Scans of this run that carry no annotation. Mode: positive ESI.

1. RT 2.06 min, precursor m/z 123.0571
78.036 8.3 | 80.051 92.4 | 96.046 19.0 | 123.057 100.0

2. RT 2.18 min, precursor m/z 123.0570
78.037 9.3 | 80.051 72.5 | 95.048 3.5 | 96.045 20.3 |
123.057 100.0

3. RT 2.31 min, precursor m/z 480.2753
84.047 43.5 | 84.082 100.0 | 86.064 11.2 | 86.098 58.6 |
91.059 5.9 | 102.057 34.4 | 110.071 9.1 | 120.083 8.7 |
125.003 7.8 | 129.069 5.1 | 129.104 58.7 | 184.073 10.7 |
201.122 7.4 | 480.279 8.1

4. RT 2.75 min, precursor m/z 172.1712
77.046 16.0 | 79.020 15.1 | 80.059 15.1 | 81.069 14.7 |
115.057 16.0 | 139.981 16.4 | 140.970 14.7 | 142.993 14.2 |
143.090 14.7 | 144.982 15.1 | 149.124 14.2 | 154.159 17.3 |
156.097 15.1 | 172.172 100.0

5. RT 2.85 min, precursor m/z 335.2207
79.057 25.2 | 81.072 35.3 | 86.098 34.4 | 91.057 25.6 |
93.073 29.8 | 95.086 45.4 | 107.085 27.3 | 112.079 21.0 |
125.001 28.1 | 133.066 24.4 | 153.076 20.6 | 333.147 21.0 |
333.178 20.2 | 335.223 100.0

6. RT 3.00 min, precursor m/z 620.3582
79.055 5.5 | 86.098 40.3 | 87.101 4.3 | 98.986 8.4 |
125.001 30.8 | 184.075 100.0 | 185.078 7.3 | 361.277 4.5 |
620.357 4.5

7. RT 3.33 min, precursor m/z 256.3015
81.071 14.4 | 98.985 8.6 | 124.842 9.5 | 151.114 11.0 |
157.101 7.3 | 168.871 4.6 | 173.090 8.9 | 183.172 8.6 |
193.121 11.3 | 239.212 11.3 | 256.301 100.0

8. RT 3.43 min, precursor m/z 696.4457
81.036 7.3 | 86.098 26.9 | 125.002 22.8 | 184.075 100.0 |
185.078 6.9

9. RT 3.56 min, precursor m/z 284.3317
84.086 6.3 | 110.998 4.8 | 115.057 5.0 | 121.104 5.0 |
131.986 4.1 | 134.070 4.8 | 138.969 6.0 | 142.165 5.4 |
144.090 5.8 | 182.156 6.4 | 226.227 8.5 | 242.250 4.8 |
282.281 6.7 | 284.335 100.0

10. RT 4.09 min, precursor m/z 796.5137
86.098 24.6 | 125.002 21.6 | 184.075 100.0 | 185.078 7.8

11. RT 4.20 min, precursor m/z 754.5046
86.098 23.9 | 125.002 21.4 | 184.075 100.0 | 185.079 4.3

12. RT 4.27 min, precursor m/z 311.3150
79.057 57.1 | 81.072 100.0 | 83.088 68.2 | 92.050 57.6 |
93.072 55.3 | 97.103 95.4 | 100.079 61.8 | 107.085 65.0 |
108.045 51.6 | 121.104 51.6 | 149.135 55.7 | 156.078 97.7 |
275.274 48.9 | 293.283 83.9

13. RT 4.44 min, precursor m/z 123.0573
80.050 25.0 | 81.070 5.4 | 83.087 10.4 | 96.044 19.6 |
123.056 100.0

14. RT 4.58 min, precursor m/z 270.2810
83.073 3.5 | 83.089 4.3 | 84.083 18.7 | 85.009 2.1 |
85.085 4.5 | 120.958 5.4 | 136.975 6.9 | 149.096 5.2 |
158.161 6.6 | 160.008 3.4 | 200.106 3.5 | 253.267 4.6 |
270.283 100.0

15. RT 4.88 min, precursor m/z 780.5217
86.098 23.4 | 125.002 19.0 | 184.075 100.0 | 185.078 6.7

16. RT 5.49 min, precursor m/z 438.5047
105.072 5.9 | 121.103 3.3 | 162.074 3.8 | 184.074 9.8 |
230.943 2.7 | 436.238 4.6 | 438.503 100.0

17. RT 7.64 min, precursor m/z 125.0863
77.039 28.4 | 80.051 49.2 | 83.065 33.6 | 96.046 19.4 |
107.059 15.7 | 125.085 100.0

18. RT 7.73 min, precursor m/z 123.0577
80.051 52.4 | 82.069 21.2 | 83.064 35.5 | 96.045 16.9 |
97.079 17.5 | 106.031 23.3 | 123.057 100.0

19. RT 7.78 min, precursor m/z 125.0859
81.051 56.4 | 84.061 25.8 | 107.062 100.0 | 125.086 83.9

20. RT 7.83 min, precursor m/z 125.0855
81.054 30.3 | 83.060 56.1 | 84.048 25.8 | 85.058 25.0 |
125.083 100.0

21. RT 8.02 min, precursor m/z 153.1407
81.069 13.1 | 84.081 9.5 | 93.046 10.5 | 105.071 12.1 |
111.095 6.2 | 112.091 9.5 | 124.094 16.7 | 125.107 7.2 |
135.068 9.5 | 153.140 100.0

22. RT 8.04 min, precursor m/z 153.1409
81.074 10.0 | 97.089 9.0 | 106.062 10.3 | 123.083 13.1 |
153.143 100.0

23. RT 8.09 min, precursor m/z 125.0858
83.063 100.0 | 100.951 13.4 | 107.062 22.0 | 109.050 11.2 |
125.088 34.7

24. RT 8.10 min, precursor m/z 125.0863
80.054 9.7 | 83.062 100.0 | 84.045 9.3 | 125.087 69.3

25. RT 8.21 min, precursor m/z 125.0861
83.062 100.0 | 84.056 12.8 | 85.062 10.9 | 107.062 18.1

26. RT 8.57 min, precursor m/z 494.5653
95.087 5.0 | 128.063 5.4 | 146.097 4.9 | 184.075 16.3 |
194.981 4.4 | 226.258 4.9 | 242.292 3.0 | 251.186 3.7 |
270.329 4.8 | 465.525 4.2 | 491.693 2.4 | 492.507 3.7 |
492.556 3.6 | 494.565 100.0

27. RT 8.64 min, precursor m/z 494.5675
83.053 4.3 | 85.103 10.1 | 86.096 11.8 | 87.047 5.6 |
104.109 7.8 | 110.070 6.7 | 125.000 4.3 | 147.972 4.9 |
158.066 5.1 | 184.073 6.5 | 185.079 7.8 | 210.162 3.7 |
254.285 3.7 | 494.565 100.0

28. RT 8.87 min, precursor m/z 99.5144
74.942 20.1 | 84.947 16.7 | 86.944 23.0 | 88.004 59.8 |
92.949 31.0 | 97.011 100.0

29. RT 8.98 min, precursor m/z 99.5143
79.004 12.1 | 88.006 16.6 | 88.083 12.6 | 92.950 16.1 |
94.945 14.6 | 97.011 100.0 | 98.012 18.1

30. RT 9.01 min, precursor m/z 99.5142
74.935 9.0 | 84.100 4.3 | 84.998 12.3 | 88.005 10.3 |
90.004 9.0 | 92.950 35.3 | 96.953 15.7 | 97.011 100.0 |
97.069 7.7 | 98.012 35.7

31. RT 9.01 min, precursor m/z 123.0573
80.050 96.7 | 81.053 4.1 | 83.063 16.2 | 83.930 8.0 |
92.951 10.2 | 96.040 9.1 | 116.957 13.7 | 123.057 100.0

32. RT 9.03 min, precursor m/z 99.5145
74.935 11.4 | 84.949 11.1 | 87.005 17.5 | 88.008 37.8 |
92.953 8.5 | 97.012 100.0

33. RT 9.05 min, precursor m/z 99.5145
90.949 59.3 | 93.003 37.2 | 96.010 32.7 | 97.009 100.0 |
97.091 15.9 | 97.120 28.3 | 98.009 41.6

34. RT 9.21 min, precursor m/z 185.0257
84.961 17.1 | 86.097 10.3 | 90.949 9.6 | 101.948 25.6 |
102.972 22.2 | 113.970 12.7 | 116.974 100.0 | 117.980 13.4 |
118.970 12.1 | 119.970 11.6 | 124.089 16.8 | 131.035 12.9 |
131.976 22.7 | 176.985 9.8

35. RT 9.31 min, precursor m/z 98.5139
78.001 15.2 | 86.010 11.7 | 87.006 96.4 | 90.952 14.4 |
93.012 18.4 | 96.013 100.0

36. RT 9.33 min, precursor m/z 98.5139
75.001 28.6 | 77.999 29.7 | 84.006 44.0 | 87.007 69.7 |
90.950 62.3 | 93.011 46.9 | 96.010 100.0 | 96.988 10.3

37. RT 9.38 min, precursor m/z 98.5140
75.957 14.3 | 79.021 13.9 | 84.003 29.1 | 87.006 79.2 |
87.053 5.2 | 90.950 64.4 | 91.951 17.8 | 93.012 20.4 |
96.011 100.0

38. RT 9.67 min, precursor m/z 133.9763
74.938 41.1 | 90.948 22.1 | 92.949 100.0 | 96.993 12.5 |
98.010 20.2 | 100.006 13.1 | 105.069 16.9 | 108.014 45.0 |
110.961 20.2 | 111.020 12.0 | 116.970 19.3 | 117.963 11.2 |
118.969 16.6 | 119.021 12.3

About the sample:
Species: Mus musculus
Instrument: maXis
Health: uninfected control
Material: heart tissue
Study: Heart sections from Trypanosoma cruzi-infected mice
